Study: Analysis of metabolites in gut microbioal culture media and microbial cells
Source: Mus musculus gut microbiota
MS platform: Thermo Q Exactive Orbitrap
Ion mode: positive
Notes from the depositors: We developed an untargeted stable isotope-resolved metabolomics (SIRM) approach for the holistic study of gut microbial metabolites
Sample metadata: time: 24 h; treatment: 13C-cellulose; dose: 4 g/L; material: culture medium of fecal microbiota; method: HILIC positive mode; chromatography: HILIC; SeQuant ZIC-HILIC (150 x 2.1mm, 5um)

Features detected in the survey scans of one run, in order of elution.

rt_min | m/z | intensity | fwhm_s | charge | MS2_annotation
7.60 | 582.3232 | 1.9e7 | 16 | 1 | C26H44N7O8+
7.60 | 147.0439 | 1.6e7 | 21 | 1 |
7.62 | 136.0756 | 7.4e7 | 21 | 1 | C8H10NO+
7.62 | 123.0441 | 3.2e7 | 17 | 1 |
7.62 | 119.0493 | 1.8e7 | 17 | 1 |
7.67 | 90.0554 | 5.3e6 | 26 | - |
7.69 | 194.0446 | 5.4e6 | 26 | - |
7.71 | 148.0966 | 6.4e7 | 14 | 1 | C6H14NO3+
7.71 | 134.0811 | 1.8e7 | 29 | 1 |
7.71 | 147.0221 | 8.8e6 | 14 | - |
7.74 | 160.1331 | 9.6e7 | 16 | 1 | C8H18NO2+
7.74 | 89.1078 | 1.4e7 | 48 | - | C4H13N2+
7.76 | 118.0864 | 2.5e8 | 6 | 1 |
7.76 | 132.1019 | 2.1e8 | 6 | 1 | C6H14NO2+
7.76 | 146.1174 | 1.2e8 | 13 | 1 | C7H16NO2+
7.76 | 72.0815 | 1.1e8 | 7 | 1 |
7.76 | 86.0970 | 4.9e7 | 6 | 1 |
7.76 | 141.0657 | 1.9e7 | 6 | - | C6H9N2O2+
7.76 | 166.0861 | 1.8e7 | 6 | - |
7.76 | 130.0863 | 1.7e7 | 6 | 1 |
7.76 | 116.0708 | 1.4e7 | 6 | - |
7.76 | 235.1185 | 9.3e6 | 6 | - |
7.76 | 158.0923 | 9.0e6 | 6 | - |
7.76 | 123.0553 | 8.3e6 | 7 | - |
7.79 | 229.0927 | 7.6e6 | 13 | - |
7.86 | 327.0130 | 9.0e6 | 16 | 1 |
7.88 | 214.1183 | 1.2e7 | 20 | 1 |
7.88 | 274.0916 | 1.1e7 | 14 | 1 | C11H16NO7+
7.88 | 134.1175 | 8.0e6 | 30 | 1 |
7.90 | 260.1236 | 4.5e7 | 11 | 1 | C10H18N3O5+
7.93 | 90.0554 | 3.1e7 | 17 | 1 |
7.93 | 228.0718 | 1.9e7 | 17 | 1 |
7.93 | 324.1295 | 6.4e6 | 11 | 1 |
7.95 | 133.0607 | 1.1e8 | 16 | 1 |
7.95 | 104.0709 | 1.0e8 | 10 | - |
7.95 | 115.0504 | 9.3e7 | 16 | 1 |
7.95 | 175.0712 | 9.0e6 | 16 | 1 |
8.02 | 369.1999 | 3.5e7 | 14 | 2 |
8.02 | 216.0976 | 1.1e7 | 11 | 1 |
8.02 | 289.9638 | 7.3e6 | 14 | - |
8.05 | 192.0864 | 1.6e7 | 13 | 1 | C7H14NO5+
8.05 | 239.1022 | 5.9e6 | 10 | 1 | C11H15N2O4+
8.05 | 74.0971 | 5.5e6 | 29 | - |
8.07 | 103.0506 | 5.4e6 | 11 | - |
8.09 | 104.0709 | 1.5e8 | 9 | 1 |
8.12 | 175.1076 | 1.7e7 | 19 | 1 |
8.12 | 177.1143 | 1.5e7 | 20 | 1 |
8.12 | 254.0880 | 5.9e6 | 11 | 1 |
8.12 | 177.0869 | 5.7e6 | 11 | - |
8.14 | 260.0076 | 7.3e7 | 11 | 1 |
8.14 | 391.1273 | 1.3e7 | 10 | 1 |
8.14 | 224.9705 | 1.0e7 | 11 | 1 |
8.14 | 242.9811 | 8.6e6 | 11 | 1 |
8.14 | 162.0759 | 8.0e6 | 11 | 1 |
8.14 | 132.0655 | 6.0e6 | 30 | - |
8.17 | 313.1024 | 6.9e6 | 11 | 1 | C13H17N2O7+
8.19 | 175.1076 | 1.5e7 | 10 | - |
8.21 | 181.0605 | 3.5e7 | 14 | 1 |
8.21 | 244.1288 | 1.3e7 | 11 | 1 |
8.24 | 263.0692 | 1.2e9 | 11 | 1 | C9H15N2O5S+
8.24 | 146.0269 | 7.3e7 | 13 | 1 | C5H8NO2S+
8.24 | 145.0607 | 1.6e7 | 13 | 1 |
8.26 | 173.0556 | 2.4e7 | 11 | 1 | C6H9N2O4+
8.26 | 318.1290 | 8.5e6 | 11 | 1 |
8.28 | 247.1285 | 1.7e7 | 11 | 1 | C10H19N2O5+
8.28 | 182.0446 | 7.3e6 | 11 | 1 |
8.31 | 212.0948 | 8.3e7 | 81 | 1 | C7H18NO4S+
8.31 | 211.1075 | 8.6e6 | 11 | 1 |
8.31 | 249.0900 | 6.5e6 | 30 | - | C9H17N2O4S+
8.31 | 250.0931 | 6.5e6 | 11 | 1 |
8.36 | 279.0462 | 1.8e7 | 14 | 1 |
8.36 | 282.0563 | 6.8e6 | 14 | 1 |
8.36 | 256.0924 | 6.1e6 | 13 | 1 |
8.36 | 222.0969 | 6.0e6 | 11 | 1 | C8H16NO6+
8.36 | 240.9653 | 5.4e6 | 14 | 1 |
8.38 | 272.1235 | 5.5e6 | 11 | 1 |
8.40 | 212.9706 | 5.3e6 | 11 | - |
8.43 | 290.1341 | 1.0e7 | 11 | 1 |
8.45 | 380.1114 | 4.8e7 | 11 | 1 |
8.45 | 170.0559 | 2.8e7 | 10 | 1 | C6H8N3O3+
8.45 | 104.0709 | 2.6e7 | 20 | - |
8.45 | 176.0916 | 1.1e7 | 10 | 1 | C7H14NO4+
8.47 | 340.1245 | 2.1e7 | 11 | 1 |
8.50 | 190.1072 | 7.8e6 | 10 | 1 |
8.50 | 143.0451 | 6.0e6 | 11 | - |
8.55 | 198.0871 | 3.7e7 | 11 | 1 | C8H12N3O3+
8.55 | 174.0760 | 2.9e7 | 10 | 1 | C7H12NO4+
8.55 | 128.0707 | 1.0e7 | 10 | 1 |
8.55 | 162.0759 | 6.5e6 | 10 | 1 |
8.55 | 301.0507 | 6.2e6 | 10 | - |
8.55 | 163.0534 | 5.5e6 | 54 | - | C5H11N2O2S+
8.57 | 263.0692 | 2.0e8 | 10 | 1 | C9H15N2O5S+
8.57 | 293.0796 | 3.9e7 | 11 | 1 | C10H17N2O6S+
8.57 | 199.0824 | 1.9e7 | 10 | 1 |
8.57 | 289.0483 | 1.9e7 | 10 | 1 | C10H13N2O6S+
8.57 | 298.0408 | 9.0e6 | 10 | 1 |
8.59 | 270.0370 | 9.7e6 | 10 | 1 |
8.59 | 268.0303 | 6.2e6 | 13 | 1 |
8.62 | 275.0691 | 3.9e7 | 10 | 1 | C10H15N2O5S+
8.62 | 275.1232 | 1.3e7 | 10 | 1 |
8.62 | 277.1300 | 7.5e6 | 9 | - |
8.64 | 257.9918 | 6.7e7 | 11 | 1 | C6H12NO4S3+
8.64 | 102.1281 | 1.7e7 | 11 | 1 |
8.64 | 170.0671 | 1.1e7 | 16 | - |
8.64 | 285.9866 | 6.5e6 | 11 | 1 |
8.64 | 329.0906 | 6.3e6 | 10 | 1 | C12H17N4O5S+
8.66 | 118.1228 | 3.5e7 | 13 | 1 |
8.66 | 147.0221 | 2.7e7 | 14 | 1 |
8.69 | 220.0635 | 5.6e7 | 10 | 1 | C8H14NO4S+
8.69 | 320.0905 | 5.1e7 | 10 | 1 |
8.69 | 160.0062 | 3.6e7 | 37 | 1 | C5H6NO3S+
8.69 | 129.0659 | 1.8e7 | 10 | 1 |
8.69 | 226.0199 | 1.4e7 | 11 | 1 | C6H12NO4S2+
8.69 | 76.0400 | 7.5e6 | 10 | - |
8.69 | 200.0664 | 5.2e6 | 9 | - | C7H10N3O4+
8.71 | 249.0536 | 2.5e8 | 10 | 1 | C8H13N2O5S+
8.71 | 355.1968 | 2.8e7 | 13 | 1 |
8.71 | 230.1132 | 2.5e7 | 10 | 1 | C9H16N3O4+
8.71 | 228.0355 | 1.5e7 | 10 | 1 |
8.71 | 134.0811 | 1.4e7 | 29 | 1 | C5H12NO3+
8.71 | 120.9777 | 1.0e7 | 10 | - |
8.71 | 192.9986 | 1.0e7 | 10 | - |
8.71 | 204.0865 | 5.5e6 | 19 | - | C8H14NO5+
8.74 | 320.1445 | 1.1e8 | 11 | 1 |
8.74 | 276.0023 | 6.0e6 | 10 | - | C6H14NO5S3+
8.76 | 309.1187 | 3.4e7 | 9 | 1 |
8.76 | 148.0603 | 1.5e7 | 11 | 1 |
8.76 | 297.1187 | 1.4e7 | 10 | 1 |
8.76 | 345.1947 | 7.4e6 | 11 | 1 |
8.76 | 336.0852 | 6.0e6 | 9 | - |
8.76 | 213.0868 | 5.5e6 | 10 | - |
8.78 | 320.1274 | 1.5e7 | 10 | 1 |
8.78 | 205.1181 | 9.0e6 | 11 | 1 | C8H17N2O4+
8.78 | 187.1075 | 6.5e6 | 10 | - |
8.78 | 476.2162 | 6.3e6 | 19 | 1 |
8.78 | 258.1080 | 5.5e6 | 11 | - |
8.81 | 259.1284 | 3.5e8 | 10 | 1 |
8.81 | 168.0766 | 2.9e8 | 9 | 1 |
8.81 | 366.0958 | 3.4e7 | 10 | 1 |
8.81 | 187.0712 | 2.4e7 | 9 | 1 | C7H11N2O4+
8.81 | 213.1231 | 1.6e7 | 9 | 1 |
8.81 | 214.1070 | 1.2e7 | 9 | 1 |
8.81 | 197.0919 | 1.1e7 | 10 | 1 | C9H13N2O3+
8.81 | 240.1491 | 1.0e7 | 24 | 1 |
8.81 | 122.0714 | 6.9e6 | 9 | - |
8.81 | 211.1075 | 5.4e6 | 10 | - |
8.83 | 74.0971 | 9.9e6 | 83 | - |
8.83 | 164.0453 | 5.9e6 | 10 | - |
8.86 | 279.0640 | 1.7e8 | 7 | 1 | C9H15N2O6S+
8.86 | 230.1860 | 8.0e7 | 10 | 1 |
8.86 | 232.1927 | 3.1e7 | 10 | 1 |
8.86 | 178.0708 | 3.0e7 | 13 | 1 | C6H12NO5+
8.86 | 162.0760 | 1.3e7 | 7 | - |
8.86 | 208.0814 | 1.2e7 | 7 | - | C7H14NO6+
8.86 | 132.0655 | 9.0e6 | 13 | - |
8.86 | 245.9919 | 5.9e6 | 9 | - |
8.88 | 254.0767 | 6.7e7 | 7 | 1 | C10H12N3O5+
8.88 | 120.0656 | 5.7e7 | 7 | 1 | C4H10NO3+
8.88 | 206.0479 | 3.1e7 | 7 | 1 | C7H12NO4S+
8.88 | 240.0975 | 1.7e7 | 6 | 1 | C10H14N3O4+
8.88 | 305.0796 | 1.6e7 | 10 | 1 |
8.88 | 102.0553 | 1.4e7 | 7 | - |
8.88 | 282.1178 | 1.1e7 | 6 | 1 |
8.88 | 305.1708 | 1.1e7 | 13 | 2 |
8.88 | 254.0148 | 9.9e6 | 6 | - |
8.88 | 132.0767 | 8.9e6 | 11 | - |
8.88 | 74.0607 | 7.4e6 | 7 | - |
8.88 | 252.1074 | 6.9e6 | 9 | - |
8.88 | 317.9587 | 6.7e6 | 6 | - |
8.88 | 208.0094 | 5.7e6 | 7 | - |
8.88 | 144.0654 | 5.5e6 | 7 | - |
8.88 | 149.0233 | 5.2e6 | 6 | - |
8.88 | 210.0429 | 5.2e6 | 10 | - |
8.90 | 192.0323 | 5.1e8 | 7 | 1 | C6H10NO4S+
8.90 | 226.0199 | 1.1e8 | 9 | 1 | C6H12NO4S2+
8.90 | 89.1078 | 1.3e7 | 16 | - |
8.90 | 202.0708 | 5.3e6 | 9 | - | C8H12NO5+
8.90 | 232.1111 | 5.3e6 | 9 | - |
8.93 | 156.0767 | 2.2e7 | 11 | 1 | C6H10N3O2+
8.93 | 173.1647 | 1.6e7 | 13 | 1 | C9H21N2O+
9.00 | 72.0815 | 1.6e7 | 14 | - |
9.00 | 90.0554 | 1.5e7 | 4 | 1 |
9.05 | 92.0621 | 7.2e6 | 7 | - |
9.07 | 134.0812 | 1.4e7 | 10 | 1 |
9.12 | 129.0659 | 1.0e7 | 13 | 1 | C5H9N2O2+
9.14 | 217.1293 | 5.4e6 | 14 | 1 |
9.24 | 260.9994 | 3.2e7 | 11 | 1 |
9.24 | 262.6135 | 1.6e7 | 14 | 2 |
9.24 | 120.0656 | 1.0e7 | 13 | 1 |
9.26 | 190.0708 | 8.6e6 | 16 | 1 |
9.26 | 483.2552 | 6.2e6 | 20 | 1 | C21H35N6O7+
9.28 | 130.0499 | 1.5e7 | 19 | 1 |
9.28 | 189.1231 | 1.4e7 | 13 | 1 |
9.28 | 147.0763 | 6.2e6 | 11 | 1 |
9.28 | 191.1298 | 5.5e6 | 13 | 1 |
9.36 | 175.0712 | 8.2e6 | 9 | 1 |
9.36 | 122.0965 | 5.4e6 | 11 | - | C8H12N+
9.40 | 146.0923 | 2.7e7 | 13 | 1 | C5H12N3O2+
9.40 | 148.0603 | 2.7e7 | 13 | 1 |
9.43 | 101.0600 | 2.2e7 | 7 | - | C5H9O2+
